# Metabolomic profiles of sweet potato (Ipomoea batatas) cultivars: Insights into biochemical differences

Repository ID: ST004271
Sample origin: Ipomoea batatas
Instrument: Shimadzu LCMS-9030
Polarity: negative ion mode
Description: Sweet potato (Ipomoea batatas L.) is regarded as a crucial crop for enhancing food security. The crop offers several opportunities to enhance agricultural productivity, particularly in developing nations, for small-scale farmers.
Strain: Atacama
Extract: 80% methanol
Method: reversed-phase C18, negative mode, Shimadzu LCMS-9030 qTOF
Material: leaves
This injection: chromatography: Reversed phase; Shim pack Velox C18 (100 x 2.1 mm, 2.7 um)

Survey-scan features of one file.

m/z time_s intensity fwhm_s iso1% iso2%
709.1425 225 5.3e3 6 40 -
395.1928 225 3.2e4 3 19 4
677.1722 225 8.3e3 5 33 22
493.0996 225 7.2e3 7 30 -
463.0890 225 6.0e3 3 - -
393.0387 225 5.0e3 3 27 32
403.0678 225 4.8e3 3 24 -
297.0652 226 1.0e4 3 - -
487.1255 226 8.0e3 3 28 -
868.2047 226 5.4e3 11 - -
427.1828 226 4.2e3 2 21 -
821.2316 227 1.3e4 3 45 27
537.1027 227 1.2e4 12 28 -
627.0494 227 1.4e4 6 30 22
873.1909 227 4.4e3 4 54 -
805.2038 228 9.6e3 4 40 24
516.5870 228 4.6e3 9 48 -
517.1262 228 7.7e4 10 - -
515.5697 228 4.4e3 9 - -
515.9660 228 4.4e3 9 62 -
515.6518 228 5.4e3 9 - -
515.4141 228 5.1e3 9 - -
515.4855 228 4.5e3 8 - -
557.0613 228 1.0e4 5 - -
958.2536 228 5.1e3 5 - -
515.8852 228 4.2e3 8 - -
613.0939 229 2.9e4 9 29 -
518.1293 229 1.3e4 10 - -
515.1208 229 7.0e5 12 49 -
897.1210 229 3.0e4 4 47 19
957.2495 229 1.1e4 5 - -
380.9927 229 1.0e4 6 - -
483.0069 229 4.7e3 5 - -
515.9379 229 4.6e3 8 - -
353.0881 229 4.6e4 6 18 -
515.8095 229 4.9e3 5 56 -
515.6825 229 4.6e3 5 76 -
597.1026 229 2.2e4 10 29 9
515.7107 229 4.9e3 8 - -
955.2362 230 1.5e4 4 55 -
627.1113 230 5.5e3 10 - -
441.1234 230 7.1e3 5 - -
598.1062 230 6.3e3 10 - -
515.7620 230 4.7e3 9 - -
439.1071 230 9.3e3 5 - -
837.1932 231 8.5e3 5 41 -
191.0559 231 8.2e3 7 10 -
509.1343 231 2.8e4 9 26 15
321.0652 231 1.7e4 4 15 10
887.2060 231 1.5e4 3 49 20
353.0112 231 9.4e3 6 - -
693.1475 231 8.4e4 8 37 12
469.0498 231 4.8e3 4 23 -
811.1915 231 4.7e3 4 53 -
371.0778 232 3.3e4 4 21 4
979.2172 232 1.6e4 4 - -
407.0545 232 6.3e3 4 23 41
453.0612 232 4.6e3 6 23 -
609.1470 232 2.7e4 5 31 10
367.1072 232 1.4e4 4 18 -
535.1105 232 5.4e3 4 37 -
980.2205 232 8.6e3 4 40 -
515.0532 232 4.7e3 2 - -
463.0890 233 1.2e5 5 24 5
777.1723 233 7.1e3 4 40 -
627.1974 233 6.5e3 6 37 -
927.1865 233 6.3e3 4 - -
405.0867 233 2.0e4 5 21 8
821.1080 233 4.7e3 4 45 29
921.2150 234 1.9e4 4 48 23
304.9797 234 1.5e4 5 14 -
353.0142 234 1.1e4 4 - -
809.1773 234 7.1e3 4 - -
551.0971 234 4.3e3 9 27 56
505.0998 234 3.7e4 5 25 -
323.0809 234 1.5e4 4 17 -
549.0897 235 1.6e4 6 29 -
965.2775 235 6.5e3 5 54 -
839.2052 235 4.2e3 6 50 -
607.1317 235 3.4e4 5 31 -
953.2205 235 3.0e4 3 52 -
325.0964 235 1.0e4 6 - -
967.2004 235 1.3e4 3 54 30
441.1439 235 8.5e3 5 23 -
841.2233 235 4.5e3 4 48 -
437.0920 235 6.3e4 5 23 12
449.1495 235 1.1e4 6 23 -
473.1096 235 4.7e3 6 - -
529.1362 236 1.2e4 8 - -
451.0712 236 1.6e4 5 27 -
911.1370 236 9.7e3 4 51 25
503.1214 236 6.0e3 5 29 -
649.1576 237 2.0e4 8 - -
527.0512 237 1.4e4 5 23 12
725.2100 237 5.1e3 4 - -
542.1315 237 4.8e3 5 - -
265.0753 237 4.3e3 4 21 -
447.0941 238 1.8e4 5 26 -
451.1650 238 1.3e4 4 22 13
593.1516 238 6.0e3 5 - -
193.0508 238 3.0e5 8 - -
194.0539 238 8.0e4 6 - -
387.1093 238 1.5e4 4 - -
133.0291 238 9.7e3 5 - -
134.0029 238 5.9e3 4 - -
193.3613 238 4.3e3 5 24 -
461.1098 238 1.4e4 4 25 -
440.0205 238 6.3e3 5 27 -
549.1990 239 2.8e4 5 33 10
707.1632 239 1.5e4 18 39 24
557.0617 239 7.7e3 5 30 15
650.1610 239 7.5e3 8 31 -
505.2663 239 4.8e3 4 29 -
193.3429 239 4.3e3 5 26 -
193.3750 239 4.2e3 5 39 -
195.0555 239 1.0e4 5 - -
721.1769 239 5.4e3 5 38 -
533.0970 239 5.0e3 6 32 -
863.2095 239 2.5e4 5 46 23
317.0703 239 1.1e4 4 16 -
161.0242 239 8.6e3 6 12 -
347.0811 239 2.5e5 5 17 8
263.0959 239 1.2e4 4 15 -
477.1050 239 6.6e3 5 - -
335.0347 239 5.7e3 5 - -
833.1989 239 4.7e3 4 44 -
489.1049 240 5.5e3 4 - -
499.1254 240 8.1e3 5 - -
327.0880 240 6.0e3 5 - -
591.1368 240 9.7e3 5 32 -
677.1528 241 7.1e4 5 38 13
483.1515 241 6.9e3 5 - -
691.1325 241 4.8e3 8 - -
575.1417 242 4.2e3 5 32 -
783.2194 242 4.2e4 4 42 23
945.2516 242 1.0e4 4 51 27
549.2554 242 4.1e3 5 - -
267.0910 242 1.6e5 5 12 7
521.2615 242 1.1e4 8 - -
683.1668 242 1.0e4 7 35 20
681.2207 243 4.4e3 5 - -
639.1769 243 5.7e3 5 - -
473.1463 244 7.0e3 6 31 12
349.0959 244 3.1e4 5 17 8
911.1370 244 1.5e4 5 45 38
415.1982 244 5.4e3 5 28 -
315.0513 244 1.2e4 6 - -
243.9870 244 7.6e3 47 - -
925.1528 244 5.1e3 5 - -
497.2070 245 1.6e4 5 28 -
511.2195 245 2.0e4 6 30 -
395.0085 245 1.4e5 5 19 8
603.1764 245 1.0e4 5 - -
479.2505 246 1.1e4 8 - -
457.2089 246 8.3e3 5 26 -
417.2137 246 6.9e3 5 - -
737.1739 246 1.6e4 7 43 17
413.1461 247 1.4e4 4 22 10
823.2690 247 8.2e3 4 46 23
519.1882 248 5.9e3 5 33 21
493.1120 248 5.1e3 4 - -
869.3460 248 4.7e3 4 46 26
459.2245 248 3.2e4 4 26 -
311.1173 248 1.4e4 4 16 7
413.2187 248 7.6e3 4 26 -
531.1520 249 1.6e4 4 31 10
487.1619 249 7.2e3 5 - -
369.0621 249 7.1e3 4 27 -
419.1930 249 6.6e3 10 25 -
497.1674 249 2.1e4 4 26 11
545.1313 249 9.8e3 7 33 -
373.1873 249 6.1e3 4 - -
513.1049 249 5.1e3 4 - -
461.2397 250 9.6e3 12 26 -
681.2780 250 5.1e3 7 39 -
519.1160 251 5.1e3 5 33 -
379.0134 251 1.4e4 6 - -
469.1678 251 4.4e3 6 31 19
677.4988 251 4.3e3 4 45 -
723.5044 251 7.0e4 5 44 12
713.4756 251 1.9e4 6 43 45
509.1674 253 1.2e4 5 29 11
409.0242 253 2.2e5 6 20 8
453.1711 253 9.1e4 5 25 10
327.0878 253 1.7e4 10 20 -
467.1601 253 7.0e3 5 31 -
925.1527 253 6.7e3 6 49 -
465.1776 253 5.7e3 5 34 -
329.0669 253 4.6e3 6 - -
505.2663 254 3.1e4 8 - -
781.1098 254 4.5e3 4 - -
385.0937 254 6.8e3 5 - -
477.0118 254 5.0e3 7 - -
467.2141 254 4.3e3 5 - -
506.2697 255 8.4e3 9 - -
617.2253 255 1.0e4 5 36 -
504.2542 255 6.0e3 7 - -
487.1621 256 5.4e3 5 - -
503.2508 256 2.2e4 6 - -
572.2546 256 9.6e3 5 - -
573.1626 257 3.6e4 5 31 11
361.0968 257 5.6e3 5 21 -
510.9632 257 4.2e3 76 - -
575.2512 257 1.5e4 6 - -
533.2400 257 5.2e3 5 36 -
619.2408 257 2.8e4 5 36 -
414.1599 257 2.3e4 5 24 11
529.1727 257 1.4e4 5 31 10
463.2552 257 7.0e3 11 - -
589.1942 258 5.4e3 5 37 -
576.2547 258 4.9e3 6 - -
579.2095 259 1.6e4 6 33 12
621.2532 259 6.2e3 6 - -
349.0504 259 7.3e3 4 19 -
949.6732 260 2.8e4 4 61 19
939.6444 260 1.8e4 3 61 49
535.2198 260 3.7e4 4 32 8
479.1965 260 9.4e3 9 28 14
433.2086 260 4.8e3 5 24 -
577.2790 261 7.8e3 4 33 -
381.0621 261 4.8e3 4 27 -
493.2111 261 5.9e3 5 28 21
663.2673 261 4.6e3 12 - -
759.2902 261 2.6e4 5 45 13
715.3001 261 1.4e4 5 49 16
343.0045 262 1.1e4 2 - -
313.0358 263 4.5e3 6 - -
939.1685 263 1.1e4 6 - -
423.0401 263 5.2e5 8 24 10
665.2828 263 1.2e4 8 - -
343.0829 263 9.7e3 7 - -
621.2928 263 4.2e3 9 - -
342.9991 264 1.0e4 2 - -
869.0697 264 3.3e4 6 - -
940.1715 264 5.5e3 6 47 22
491.0275 264 1.5e4 8 - -
426.0423 264 9.1e3 7 24 -
295.1223 264 8.7e3 6 - -
327.9791 264 6.8e3 5 - -
870.0731 265 1.5e4 6 48 -
445.0219 265 6.8e3 8 - -
666.2866 265 4.6e3 8 32 -
927.1477 265 4.1e3 4 46 30
469.1183 267 4.1e3 4 28 -
475.2195 268 6.3e3 5 28 -
729.2790 269 4.7e3 5 53 20
492.2974 269 8.8e3 5 36 -
487.2558 269 1.8e4 11 28 8
505.2662 270 8.3e3 6 28 -
393.0292 270 5.3e4 7 20 -
225.0715 271 5.3e3 7 11 -
385.0935 271 1.9e4 5 24 -
395.0287 271 4.3e3 7 - -
421.0703 272 8.1e3 5 - -
327.2181 273 5.2e3 7 - -
357.0986 273 4.1e3 5 23 -
589.3242 276 4.8e3 6 34 13
647.2723 278 8.3e3 15 37 -
636.2395 279 5.6e3 5 31 -
635.2360 279 1.6e4 5 - -
591.2461 280 7.5e3 5 - -
549.2354 282 6.0e3 5 32 -
563.2146 284 5.2e3 6 31 -
727.2637 285 1.0e4 5 48 -
683.2741 285 5.9e3 5 - -
207.1390 288 7.0e3 5 - -
239.0877 289 5.3e3 7 - -
293.1761 294 1.6e4 6 - -
487.2558 299 4.0e4 5 28 -
583.2168 300 4.2e3 6 - -
493.2217 301 5.1e3 7 - -
445.2450 304 4.3e3 5 28 -
575.3084 317 4.6e3 10 - -
565.2794 318 4.2e3 10 - -
447.2398 328 1.1e4 6 - -
449.2551 330 1.5e4 6 30 -
575.2542 359 8.3e3 10 35 -
293.2124 361 6.5e3 6 - -
461.2551 363 1.2e4 6 - -
265.1480 363 1.2e4 9 - -
493.2816 364 1.2e4 6 - -
462.2586 364 4.2e3 6 - -
463.2707 365 2.6e4 6 30 -
719.2225 367 7.6e3 7 - -
720.2254 367 4.5e3 6 - -
557.2977 371 8.3e3 3 35 -
547.2690 371 5.8e3 2 28 44
841.3254 372 4.2e3 5 - -
857.3418 372 4.3e3 5 48 17
774.2789 372 5.5e3 6 75 27
779.3256 373 8.5e3 5 38 43
722.2731 373 4.3e3 4 - -
789.3540 373 5.0e4 5 39 13
787.3516 373 6.5e3 5 - -
723.1930 373 5.6e3 5 - -
723.2238 373 5.3e3 3 - -
721.7125 373 4.6e3 4 99 -
711.3380 373 3.3e5 5 38 41
771.3588 373 2.8e4 4 39 -
721.9317 373 7.7e3 4 34 13
721.5736 373 6.9e3 4 88 -
722.1245 373 6.3e3 4 52 -
415.1463 373 5.2e3 5 19 -
721.3673 373 7.4e5 7 65 20
675.3614 373 1.5e5 5 36 10
773.3371 373 4.1e4 6 37 11
757.3432 373 3.0e4 5 38 12
738.3570 373 1.5e4 5 40 13
397.1357 373 1.4e4 4 17 5
722.0936 373 6.6e3 3 - -
722.0644 373 5.6e3 4 - -
722.0307 374 8.0e3 3 43 24
721.9659 374 6.5e3 4 85 -
721.9976 374 6.1e3 4 61 24
722.1531 374 5.7e3 4 61 -
721.8368 374 5.0e3 3 - -
721.7996 374 4.5e3 4 123 -
722.1817 374 5.6e3 4 - -
723.1018 374 5.3e3 4 23 11
577.7159 377 5.5e3 4 - -
578.9336 377 5.3e3 8 - -
577.7757 377 9.1e3 11 101 -
577.6182 377 6.7e3 5 106 -
578.8232 377 5.7e3 10 - -
578.8722 377 5.5e3 10 - -
578.0517 378 7.3e3 10 58 -
577.9992 378 6.8e3 11 92 -
577.5791 378 6.7e3 11 107 -
578.9035 378 5.6e3 10 - -
579.8691 378 5.5e3 2 - -
577.2707 378 7.6e5 16 - -
577.8063 378 9.4e3 11 - -
577.7466 378 7.1e3 9 - -
577.6572 378 6.5e3 10 - -
577.9732 378 6.3e3 10 43 -
578.0272 378 5.9e3 10 - -
578.2736 378 4.6e5 12 38 9
645.2577 378 3.3e4 15 34 14
578.9585 378 6.0e3 7 - -
579.0205 378 4.9e3 10 - -
577.8653 379 7.4e3 10 47 -
579.1266 379 5.2e3 10 - -
578.7017 379 4.1e3 11 - -
593.2746 379 2.1e5 9 30 -
577.8361 379 9.6e3 9 - -
578.9889 379 5.1e3 10 - -
661.2622 379 5.7e3 19 - -
713.2444 379 5.1e3 17 - -
579.1593 380 6.1e3 9 - -
577.6922 380 9.5e3 1 - -
518.2537 381 1.0e4 8 30 -
721.4146 382 5.0e3 3 - -
579.0915 382 4.1e3 11 - -
527.2874 384 2.5e4 6 - -
528.2910 385 7.3e3 7 26 -
577.1466 386 4.6e4 2 - -
723.2092 386 7.0e3 6 - -
474.2637 386 5.6e4 10 - -
733.2385 386 2.7e4 5 56 32
725.2075 387 4.2e3 6 - -
635.2289 387 4.4e3 17 - -
475.2669 387 1.4e4 10 - -
311.2020 388 1.9e4 6 27 4
783.2307 388 6.5e3 6 56 35
505.2585 390 1.2e4 7 - -
513.3083 390 2.6e4 12 32 8
559.3141 390 6.5e5 14 46 10
576.3039 390 7.9e3 15 - -
559.9290 390 4.1e3 5 - -
553.2753 391 2.0e4 16 29 -
611.2850 391 2.0e4 12 33 8
609.3059 391 1.9e4 12 33 -
560.8929 391 4.1e3 5 - -
549.2850 391 3.6e5 12 31 37
502.2952 391 1.6e4 6 29 -
612.2257 391 4.7e3 13 - -
559.8118 391 4.4e3 5 - -
277.2176 391 1.2e4 7 - -
559.8435 392 4.6e3 5 - -
577.1767 392 6.2e3 2 22 -
443.2214 393 2.9e4 9 26 -
353.2010 393 4.9e3 8 24 -
792.3741 394 4.7e3 6 - -
713.3535 394 6.2e4 6 39 42
723.3827 394 2.0e5 6 38 11
677.3772 394 2.2e4 6 39 -
759.3596 394 7.7e3 6 40 13
776.3569 394 4.5e3 6 32 -
791.3704 395 1.2e4 5 - -
775.3534 395 1.2e4 6 - -
773.3740 396 4.6e3 6 - -
499.2091 397 8.0e3 5 28 7
431.2214 398 1.1e5 8 23 5
559.3549 398 1.7e4 3 - -
559.3814 398 8.7e3 3 17 -
559.4116 398 8.0e3 3 - -
945.5372 398 5.8e3 4 50 19
579.1521 399 4.2e3 1 - -
648.2766 400 4.4e3 10 - -
579.2860 401 3.1e5 10 31 11
